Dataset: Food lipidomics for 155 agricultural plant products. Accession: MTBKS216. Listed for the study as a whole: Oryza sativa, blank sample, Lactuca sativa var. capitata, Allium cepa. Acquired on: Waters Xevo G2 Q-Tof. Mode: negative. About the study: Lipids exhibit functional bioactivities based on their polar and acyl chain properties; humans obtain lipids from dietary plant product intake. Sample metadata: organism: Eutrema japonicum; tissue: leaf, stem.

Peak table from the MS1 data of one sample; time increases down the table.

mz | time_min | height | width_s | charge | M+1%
809.515 | 3.45 | 3.5e2 | 2 | - | -
195.812 | 3.45 | 3.4e2 | 9 | - | -
972.552 | 3.45 | 3.2e2 | 7 | - | -
664.492 | 3.45 | 3.0e2 | 3 | - | -
958.583 | 3.45 | 1.5e2 | 3 | - | -
180.842 | 3.46 | 5.8e2 | 16 | - | -
739.505 | 3.47 | 3.5e2 | 6 | - | -
798.527 | 3.47 | 1.4e2 | 5 | - | -
800.547 | 3.48 | 3.9e2 | 4 | 1 | 33
720.459 | 3.48 | 2.3e2 | 10 | - | -
867.526 | 3.48 | 2.3e2 | 3 | 1 | 60
277.214 | 3.49 | 6.7e2 | 13 | - | -
667.439 | 3.49 | 4.2e2 | 8 | - | -
721.462 | 3.49 | 2.5e2 | 7 | - | -
176.841 | 3.55 | 5.8e2 | 20 | - | -
322.716 | 3.55 | 1.7e2 | 21 | - | -
1449.948 | 3.62 | 5.6e2 | 7 | - | -
845.409 | 3.64 | 4.3e2 | 19 | - | -
717.471 | 3.64 | 2.0e2 | 13 | - | -
696.472 | 3.67 | 4.9e2 | 13 | - | -
109.044 | 3.70 | 3.7e2 | 18 | - | -
180.838 | 3.70 | 3.2e2 | 14 | - | -
846.523 | 3.70 | 2.6e2 | 9 | - | -
1486.011 | 3.76 | 3.7e2 | 10 | - | -
430.634 | 3.76 | 2.5e2 | 12 | - | -
775.525 | 3.77 | 3.1e2 | 9 | - | -
765.527 | 3.80 | 5.7e2 | 9 | - | -
699.487 | 3.80 | 4.4e2 | 12 | - | -
783.389 | 3.84 | 6.3e2 | 8 | - | -
1375.896 | 3.84 | 6.2e2 | 11 | - | -
1473.988 | 3.84 | 6.0e2 | 8 | - | -
1462.981 | 3.84 | 5.8e2 | 14 | - | -
1377.913 | 3.84 | 5.4e2 | 7 | - | -
687.469 | 3.84 | 2.6e2 | 10 | - | -
1486.995 | 3.84 | 1.9e2 | 14 | - | -
1455.979 | 3.87 | 6.4e2 | 8 | 1 | 90
797.522 | 3.87 | 5.6e2 | 11 | - | -
750.524 | 3.90 | 6.0e2 | 6 | - | -
109.040 | 3.90 | 4.1e2 | 19 | - | -
667.437 | 3.90 | 2.1e2 | 6 | - | -
785.514 | 3.92 | 6.1e2 | 8 | - | -
838.555 | 3.94 | 3.9e2 | 12 | - | -
726.494 | 3.94 | 3.6e2 | 10 | - | -
810.531 | 3.97 | 6.1e2 | 12 | 1 | 56
1582.097 | 3.99 | 6.4e2 | 5 | - | -
1404.928 | 3.99 | 5.0e2 | 11 | - | -
180.841 | 3.99 | 4.3e2 | 23 | - | -
712.778 | 3.99 | 3.2e2 | 7 | - | -
840.576 | 4.03 | 6.8e2 | 11 | - | -
1434.979 | 4.03 | 5.3e2 | 12 | 1 | 52
862.554 | 4.03 | 4.0e2 | 7 | - | -
1433.989 | 4.03 | 3.6e2 | 11 | - | -
1491.063 | 4.03 | 3.5e2 | 8 | - | -
144.883 | 4.03 | 2.6e2 | 21 | - | -
1378.928 | 4.03 | 2.3e2 | 22 | - | -
785.413 | 4.03 | 1.6e2 | 9 | - | -
1430.939 | 4.06 | 5.5e2 | 7 | - | -
142.881 | 4.09 | 2.4e2 | 17 | - | -
771.570 | 4.10 | 3.8e2 | 5 | - | -
848.544 | 4.10 | 3.5e2 | 7 | - | -
843.549 | 4.10 | 3.0e2 | 6 | - | -
191.024 | 4.10 | 2.2e2 | 13 | - | -
852.579 | 4.12 | 7.1e2 | 5 | - | -
770.577 | 4.12 | 5.2e2 | 6 | - | -
158.977 | 4.12 | 3.2e2 | 10 | - | -
765.533 | 4.14 | 5.2e2 | 5 | - | -
1451.011 | 4.14 | 4.0e2 | 8 | - | -
1472.989 | 4.14 | 2.6e2 | 8 | - | -
817.529 | 4.14 | 2.1e2 | 19 | - | -
817.552 | 4.15 | 2.8e2 | 8 | - | -
1405.947 | 4.15 | 2.3e2 | 6 | - | -
790.514 | 4.15 | 2.2e2 | 7 | - | -
1363.899 | 4.15 | 2.2e2 | 9 | - | -
812.428 | 4.15 | 1.6e2 | 6 | - | -
100.932 | 4.16 | 6.2e2 | 8 | - | -
1407.956 | 4.16 | 4.7e2 | 6 | - | -
1452.991 | 4.16 | 3.2e2 | 6 | - | -
1471.058 | 4.16 | 2.9e2 | 5 | - | -
945.657 | 4.16 | 2.7e2 | 5 | - | -
811.409 | 4.16 | 2.6e2 | 14 | - | -
1403.934 | 4.16 | 2.6e2 | 8 | - | -
743.474 | 4.16 | 1.7e2 | 10 | - | -
734.461 | 4.16 | 1.6e2 | 13 | - | -
1381.950 | 4.17 | 5.8e2 | 7 | 1 | 51
894.611 | 4.17 | 4.8e2 | 7 | - | -
793.543 | 4.17 | 3.0e2 | 4 | - | -
944.655 | 4.17 | 2.6e2 | 7 | - | -
940.555 | 4.17 | 2.6e2 | 7 | - | -
1409.948 | 4.17 | 2.4e2 | 10 | 1 | 77
1474.989 | 4.17 | 1.8e2 | 14 | - | -
887.571 | 4.19 | 5.6e2 | 7 | 1 | 85
774.548 | 4.19 | 2.6e2 | 9 | - | -
760.598 | 4.19 | 2.5e2 | 8 | - | -
819.554 | 4.19 | 2.4e2 | 13 | - | -
667.428 | 4.19 | 2.0e2 | 7 | - | -
1430.024 | 4.20 | 6.2e2 | 8 | - | -
1428.024 | 4.20 | 4.3e2 | 9 | 1 | 51
158.975 | 4.20 | 3.8e2 | 16 | - | -
792.532 | 4.20 | 2.4e2 | 8 | - | -
1496.069 | 4.20 | 2.2e2 | 8 | 1 | 129
1410.971 | 4.22 | 5.2e2 | 8 | - | -
816.545 | 4.22 | 4.8e2 | 5 | - | -
1406.937 | 4.22 | 3.8e2 | 11 | - | -
1454.050 | 4.22 | 1.7e2 | 9 | - | -
1411.993 | 4.24 | 2.7e2 | 9 | - | -
672.472 | 4.24 | 2.0e2 | 12 | - | -
1456.041 | 4.28 | 2.9e2 | 7 | - | -
719.476 | 4.29 | 1.7e2 | 8 | - | -
1410.995 | 4.30 | 4.9e2 | 11 | - | -
732.447 | 4.30 | 4.0e2 | 15 | - | -
144.881 | 4.30 | 3.4e2 | 12 | - | -
322.715 | 4.30 | 2.7e2 | 8 | - | -
1477.035 | 4.30 | 2.4e2 | 4 | - | -
1454.017 | 4.30 | 2.1e2 | 9 | - | -
915.442 | 4.33 | 3.3e2 | 5 | 1 | 90
844.548 | 4.33 | 3.1e2 | 8 | 1 | 76
1467.041 | 4.34 | 4.0e2 | 7 | - | -
768.566 | 4.34 | 3.7e2 | 7 | - | -
1586.126 | 4.34 | 2.3e2 | 8 | - | -
1483.038 | 4.34 | 2.2e2 | 12 | - | -
1439.000 | 4.34 | 1.7e2 | 11 | 1 | 130
1514.105 | 4.36 | 5.9e2 | 5 | - | -
657.469 | 4.36 | 3.4e2 | 6 | - | -
711.491 | 4.36 | 3.3e2 | 6 | - | -
299.198 | 4.38 | 4.0e2 | 6 | - | -
1465.008 | 4.38 | 3.2e2 | 10 | - | -
1479.052 | 4.38 | 2.0e2 | 10 | - | -
751.535 | 4.38 | 1.7e2 | 9 | - | -
107.022 | 4.38 | 1.6e2 | 11 | - | -
824.524 | 4.40 | 5.0e2 | 9 | - | -
831.588 | 4.42 | 4.0e2 | 7 | - | -
799.556 | 4.42 | 4.0e2 | 5 | - | -
100.932 | 4.42 | 3.2e2 | 9 | - | -
100.936 | 4.44 | 6.7e2 | 9 | - | -
818.550 | 4.44 | 6.6e2 | 6 | - | -
158.976 | 4.44 | 5.9e2 | 4 | - | -
411.382 | 4.44 | 3.6e2 | 7 | - | -
730.581 | 4.45 | 3.7e2 | 6 | - | -
855.602 | 4.45 | 6.1e2 | 8 | - | -
1576.959 | 4.45 | 6.0e2 | 6 | 1 | 105
758.459 | 4.45 | 3.4e2 | 14 | - | -
1023.534 | 4.45 | 2.3e2 | 8 | - | -
142.881 | 4.45 | 2.3e2 | 9 | - | -
993.525 | 4.47 | 6.8e2 | 6 | - | -
1069.522 | 4.47 | 3.9e2 | 6 | - | -
1599.943 | 4.47 | 3.6e2 | 5 | - | -
931.483 | 4.47 | 2.1e2 | 7 | - | -
1004.540 | 4.49 | 5.0e2 | 6 | - | -
1027.536 | 4.49 | 4.1e2 | 5 | - | -
1010.518 | 4.49 | 2.2e2 | 8 | - | -
1036.503 | 4.50 | 4.5e2 | 4 | - | -
1018.529 | 4.50 | 4.1e2 | 5 | - | -
995.518 | 4.50 | 3.3e2 | 5 | - | -
748.587 | 4.50 | 2.5e2 | 6 | - | -
485.286 | 4.50 | 2.4e2 | 6 | - | -
187.942 | 4.50 | 2.0e2 | 10 | - | -
1029.539 | 4.52 | 3.2e2 | 7 | - | -
994.520 | 4.52 | 2.9e2 | 6 | - | -
842.584 | 4.52 | 2.7e2 | 4 | - | -
322.711 | 4.52 | 2.3e2 | 11 | - | -
667.447 | 4.52 | 1.9e2 | 7 | - | -
1575.214 | 4.53 | 3.9e2 | 4 | - | -
881.525 | 4.53 | 1.7e2 | 5 | - | -
887.529 | 4.54 | 4.1e2 | 4 | - | -
801.553 | 4.54 | 3.7e2 | 5 | - | -
884.634 | 4.56 | 4.8e2 | 4 | - | -
698.473 | 4.56 | 4.6e2 | 9 | - | -
1458.071 | 4.56 | 3.4e2 | 7 | - | -
1483.051 | 4.56 | 3.2e2 | 4 | - | -
838.642 | 4.56 | 3.2e2 | 5 | - | -
711.498 | 4.56 | 1.9e2 | 8 | - | -
814.559 | 4.57 | 5.1e2 | 13 | - | -
803.555 | 4.57 | 3.2e2 | 4 | - | -
322.717 | 4.58 | 2.9e2 | 9 | - | -
765.530 | 4.58 | 2.7e2 | 4 | - | -
795.395 | 4.58 | 1.9e2 | 4 | - | -
1411.994 | 4.58 | 1.6e2 | 3 | - | -
672.461 | 4.58 | 6.9e2 | 2 | - | -
1457.042 | 4.58 | 2.8e2 | 4 | - | -
1481.006 | 4.58 | 2.4e2 | 2 | - | -
684.471 | 4.58 | 2.0e2 | 2 | - | -
853.570 | 4.59 | 5.6e2 | 3 | - | -
667.436 | 4.59 | 4.8e2 | 11 | - | -
820.555 | 4.59 | 4.4e2 | 3 | - | -
1455.029 | 4.59 | 3.3e2 | 4 | - | -
819.554 | 4.59 | 2.4e2 | 3 | - | -
685.475 | 4.59 | 2.0e2 | 2 | - | -
142.884 | 4.59 | 2.0e2 | 5 | - | -
780.563 | 4.59 | 4.4e2 | 1 | - | -
843.566 | 4.59 | 3.9e2 | 2 | - | -
754.439 | 4.59 | 3.3e2 | 8 | - | -
821.586 | 4.59 | 2.2e2 | 2 | - | -
789.386 | 4.60 | 4.0e2 | 2 | - | -
1458.046 | 4.60 | 1.9e2 | 3 | - | -
1451.008 | 4.60 | 1.8e2 | 3 | - | -
732.439 | 4.60 | 5.1e2 | 2 | - | -
806.583 | 4.60 | 3.2e2 | 2 | - | -
367.356 | 4.60 | 2.8e2 | 2 | - | -
709.486 | 4.60 | 2.7e2 | 4 | - | -
769.387 | 4.61 | 3.9e2 | 1 | - | -
757.590 | 4.61 | 2.9e2 | 3 | - | -
824.540 | 4.61 | 2.6e2 | 3 | - | -
948.642 | 4.61 | 3.2e2 | 2 | - | -
711.493 | 4.61 | 2.7e2 | 1 | 1 | 72
737.452 | 4.61 | 2.6e2 | 2 | - | -
874.645 | 4.62 | 3.2e2 | 3 | - | -
144.056 | 4.62 | 1.8e2 | 2 | - | -
763.459 | 4.62 | 1.5e2 | 2 | - | -
109.040 | 4.63 | 5.0e2 | 10 | - | -
803.565 | 4.63 | 2.4e2 | 3 | - | -
848.562 | 4.63 | 2.4e2 | 2 | - | -
756.450 | 4.63 | 1.9e2 | 2 | - | -
806.572 | 4.63 | 1.5e2 | 2 | - | -
754.426 | 4.63 | 5.8e2 | 2 | - | -
818.552 | 4.63 | 3.5e2 | 1 | - | -
769.569 | 4.63 | 2.2e2 | 2 | - | -
793.444 | 4.63 | 2.2e2 | 3 | - | -
1363.913 | 4.63 | 1.8e2 | 3 | - | -
716.520 | 4.63 | 1.6e2 | 2 | - | -
683.454 | 4.64 | 4.1e2 | 4 | - | -
1365.935 | 4.64 | 4.0e2 | 2 | - | -
819.541 | 4.64 | 2.6e2 | 3 | - | -
789.402 | 4.64 | 1.9e2 | 3 | - | -
769.373 | 4.64 | 6.4e2 | 1 | - | -
890.636 | 4.64 | 4.0e2 | 4 | - | -
965.644 | 4.64 | 3.7e2 | 1 | - | -
457.368 | 4.64 | 1.7e2 | 2 | - | -
863.610 | 4.64 | 6.0e2 | 3 | - | -
159.975 | 4.64 | 3.2e2 | 2 | - | -
584.523 | 4.64 | 3.0e2 | 4 | - | -
713.488 | 4.64 | 2.3e2 | 2 | - | -
1366.918 | 4.65 | 6.6e2 | 2 | 1 | 36
299.205 | 4.65 | 2.9e2 | 2 | - | -
1362.885 | 4.65 | 2.1e2 | 3 | - | -
822.524 | 4.65 | 5.7e2 | 3 | - | -
322.711 | 4.66 | 3.5e2 | 2 | - | -
719.459 | 4.66 | 2.0e2 | 6 | - | -
684.453 | 4.66 | 1.5e2 | 3 | - | -
813.557 | 4.67 | 4.6e2 | 2 | - | -
299.197 | 4.67 | 4.0e2 | 3 | - | -
759.442 | 4.67 | 2.3e2 | 3 | - | -
756.436 | 4.67 | 4.2e2 | 1 | - | -
109.042 | 4.67 | 4.0e2 | 4 | - | -
144.881 | 4.67 | 3.3e2 | 9 | - | -
106.039 | 4.67 | 2.5e2 | 3 | - | -
705.432 | 4.67 | 2.0e2 | 2 | - | -
986.632 | 4.67 | 1.8e2 | 1 | - | -
667.425 | 4.67 | 5.7e2 | 7 | - | -
758.458 | 4.67 | 3.8e2 | 4 | - | -
733.446 | 4.67 | 3.5e2 | 3 | - | -
737.435 | 4.67 | 1.7e2 | 2 | 1 | 71
1361.896 | 4.67 | 1.7e2 | 3 | - | -
812.544 | 4.68 | 3.7e2 | 2 | - | -
855.597 | 4.68 | 3.5e2 | 2 | - | -
583.536 | 4.68 | 2.9e2 | 2 | - | -
803.564 | 4.68 | 2.4e2 | 1 | - | -
738.497 | 4.68 | 2.0e2 | 2 | - | -
769.554 | 4.68 | 3.8e2 | 2 | - | -
159.977 | 4.68 | 2.0e2 | 2 | - | -
868.614 | 4.69 | 6.6e2 | 5 | - | -
571.501 | 4.69 | 5.2e2 | 2 | - | -
791.381 | 4.69 | 2.3e2 | 3 | - | -
124.054 | 4.69 | 2.2e2 | 1 | - | -
832.576 | 4.69 | 5.0e2 | 6 | - | -
191.017 | 4.70 | 3.0e2 | 6 | - | -
829.575 | 4.71 | 5.5e2 | 5 | - | -
673.481 | 4.71 | 5.2e2 | 2 | - | -
844.578 | 4.71 | 3.4e2 | 3 | - | -
914.630 | 4.71 | 1.5e2 | 8 | - | -
900.527 | 4.72 | 4.7e2 | 2 | - | -
668.423 | 4.72 | 3.4e2 | 5 | - | -
1013.528 | 4.72 | 3.3e2 | 4 | - | -
1467.024 | 4.73 | 6.7e2 | 6 | - | -
1471.052 | 4.73 | 5.6e2 | 5 | 1 | 100
1445.072 | 4.73 | 4.4e2 | 6 | - | -
859.579 | 4.73 | 3.3e2 | 4 | - | -
1471.079 | 4.74 | 4.9e2 | 6 | 1 | 113
1445.039 | 4.74 | 4.8e2 | 7 | 1 | 133
824.513 | 4.74 | 3.9e2 | 4 | - | -
1468.051 | 4.74 | 3.9e2 | 7 | 1 | 103
969.507 | 4.74 | 3.6e2 | 4 | 1 | 60
742.553 | 4.74 | 2.9e2 | 7 | - | -
965.536 | 4.74 | 2.5e2 | 3 | - | -
918.489 | 4.76 | 5.2e2 | 6 | - | -
901.549 | 4.76 | 2.1e2 | 5 | - | -
967.519 | 4.76 | 1.6e2 | 6 | - | -
1448.047 | 4.77 | 1.6e2 | 6 | - | -
936.659 | 4.78 | 3.4e2 | 7 | - | -
501.395 | 4.78 | 2.6e2 | 3 | - | -
320.713 | 4.79 | 3.1e2 | 13 | - | -
741.542 | 4.79 | 3.0e2 | 11 | - | -
1590.243 | 4.79 | 2.9e2 | 2 | - | -
741.533 | 4.80 | 4.2e2 | 8 | - | -
829.581 | 4.80 | 4.1e2 | 7 | - | -
753.539 | 4.80 | 3.4e2 | 4 | - | -
794.575 | 4.81 | 5.8e2 | 7 | - | -
958.583 | 4.81 | 5.6e2 | 7 | - | -
699.489 | 4.81 | 3.1e2 | 9 | - | -
791.367 | 4.81 | 2.4e2 | 4 | - | -
159.976 | 4.81 | 1.7e2 | 7 | - | -
772.584 | 4.81 | 1.7e2 | 6 | - | -
928.672 | 4.83 | 5.2e2 | 5 | - | -
1535.112 | 4.83 | 5.0e2 | 7 | - | -
1513.120 | 4.83 | 4.4e2 | 6 | - | -
1539.135 | 4.83 | 3.8e2 | 8 | - | -
142.885 | 4.83 | 3.2e2 | 7 | - | -
939.699 | 4.83 | 2.1e2 | 7 | - | -
1534.082 | 4.86 | 6.2e2 | 6 | - | -
1533.082 | 4.86 | 4.0e2 | 6 | - | -
960.588 | 4.86 | 1.6e2 | 5 | - | -
844.668 | 4.86 | 1.4e2 | 8 | - | -
180.837 | 4.88 | 6.0e2 | 8 | - | -
822.526 | 4.88 | 3.2e2 | 9 | - | -
800.547 | 4.90 | 4.9e2 | 12 | - | -
136.047 | 4.90 | 2.3e2 | 5 | - | -
182.839 | 4.90 | 2.1e2 | 4 | - | -
814.619 | 4.91 | 5.3e2 | 4 | - | -
101.934 | 4.91 | 3.4e2 | 5 | - | -
940.642 | 4.91 | 3.1e2 | 8 | - | -
439.416 | 4.92 | 6.9e2 | 6 | - | -
776.621 | 4.92 | 6.1e2 | 7 | 1 | 72
144.882 | 4.92 | 5.1e2 | 2 | - | -
831.584 | 4.92 | 3.6e2 | 7 | - | -
758.459 | 4.92 | 5.0e2 | 1 | - | -
739.581 | 4.92 | 3.8e2 | 2 | - | -
107.025 | 4.92 | 2.1e2 | 2 | - | -
738.499 | 4.92 | 1.5e2 | 5 | - | -
800.622 | 4.92 | 5.0e2 | 1 | - | -
320.719 | 4.92 | 3.8e2 | 7 | - | -
913.682 | 4.92 | 3.1e2 | 4 | - | -
881.629 | 4.92 | 2.7e2 | 7 | - | -
793.425 | 4.92 | 2.2e2 | 2 | - | -
767.428 | 4.92 | 2.0e2 | 5 | - | -
763.449 | 4.92 | 1.6e2 | 8 | - | -
180.840 | 4.93 | 6.4e2 | 4 | - | -
815.638 | 4.93 | 4.4e2 | 3 | - | -
880.585 | 4.93 | 4.1e2 | 3 | - | -
732.450 | 4.93 | 3.7e2 | 3 | - | -
733.444 | 4.93 | 1.4e2 | 4 | - | -
672.470 | 4.93 | 6.7e2 | 6 | - | -
860.644 | 4.93 | 2.9e2 | 4 | 1 | 76
450.346 | 4.94 | 6.7e2 | 3 | - | -
789.404 | 4.94 | 2.8e2 | 7 | - | -
709.474 | 4.94 | 2.3e2 | 2 | - | -
756.444 | 4.94 | 2.3e2 | 4 | - | -
868.580 | 4.94 | 1.8e2 | 4 | - | -
1389.919 | 4.94 | 1.7e2 | 3 | - | -
832.589 | 4.95 | 4.5e2 | 5 | - | -
791.613 | 4.95 | 3.5e2 | 4 | - | -
440.416 | 4.95 | 2.8e2 | 3 | - | -
829.584 | 4.95 | 2.3e2 | 4 | - | -
824.526 | 4.95 | 2.1e2 | 3 | - | -
951.669 | 4.95 | 5.0e2 | 5 | - | -
754.433 | 4.95 | 3.7e2 | 9 | - | -
1578.223 | 4.95 | 3.6e2 | 4 | 1 | 58
912.667 | 4.95 | 3.5e2 | 3 | - | -
871.664 | 4.95 | 3.0e2 | 3 | - | -
827.574 | 4.95 | 2.8e2 | 4 | - | -
1487.088 | 4.95 | 2.4e2 | 3 | - | -
770.400 | 4.96 | 1.6e2 | 3 | - | -
381.361 | 4.96 | 1.5e2 | 4 | - | -
699.489 | 4.97 | 3.3e2 | 3 | - | -
943.617 | 4.97 | 2.8e2 | 3 | - | -
999.507 | 4.98 | 3.9e2 | 5 | - | -
889.554 | 4.99 | 5.0e2 | 4 | - | -
840.579 | 4.99 | 4.8e2 | 4 | - | -
823.537 | 4.99 | 1.8e2 | 6 | - | -
109.042 | 5.00 | 4.3e2 | 6 | - | -
795.567 | 5.00 | 4.1e2 | 6 | - | -
880.611 | 5.00 | 3.6e2 | 3 | - | -
728.577 | 5.00 | 3.4e2 | 2 | - | -
767.400 | 5.00 | 3.2e2 | 4 | - | -
710.590 | 5.01 | 4.7e2 | 2 | 1 | 73
664.590 | 5.01 | 3.6e2 | 3 | - | -
832.604 | 5.01 | 3.5e2 | 7 | 1 | 63
636.557 | 5.01 | 3.1e2 | 2 | - | -
322.714 | 5.01 | 2.5e2 | 4 | - | -
734.453 | 5.01 | 1.5e2 | 3 | - | -
299.202 | 5.01 | 5.5e2 | 2 | - | -
854.591 | 5.01 | 5.0e2 | 3 | 1 | 70
826.558 | 5.01 | 4.3e2 | 9 | - | -
969.516 | 5.01 | 3.2e2 | 5 | - | -
781.584 | 5.01 | 2.6e2 | 3 | - | -
801.558 | 5.01 | 1.8e2 | 4 | - | -
824.559 | 5.01 | 5.8e2 | 3 | - | -
955.528 | 5.01 | 3.2e2 | 2 | - | -
719.474 | 5.01 | 2.1e2 | 2 | - | -
802.556 | 5.01 | 1.8e2 | 2 | 1 | 52
758.607 | 5.02 | 4.6e2 | 2 | - | -
754.414 | 5.02 | 2.2e2 | 2 | - | -
830.593 | 5.02 | 3.4e2 | 6 | - | -
137.034 | 5.02 | 2.7e2 | 2 | - | -
121.036 | 5.02 | 1.8e2 | 8 | - | -
134.038 | 5.02 | 1.5e2 | 3 | - | -
136.051 | 5.03 | 3.0e2 | 2 | - | -
1480.039 | 5.03 | 2.6e2 | 2 | - | -
148.053 | 5.03 | 2.4e2 | 2 | - | -
709.476 | 5.03 | 2.0e2 | 4 | - | -
867.567 | 5.03 | 1.6e2 | 2 | - | -
842.580 | 5.03 | 5.8e2 | 3 | - | -
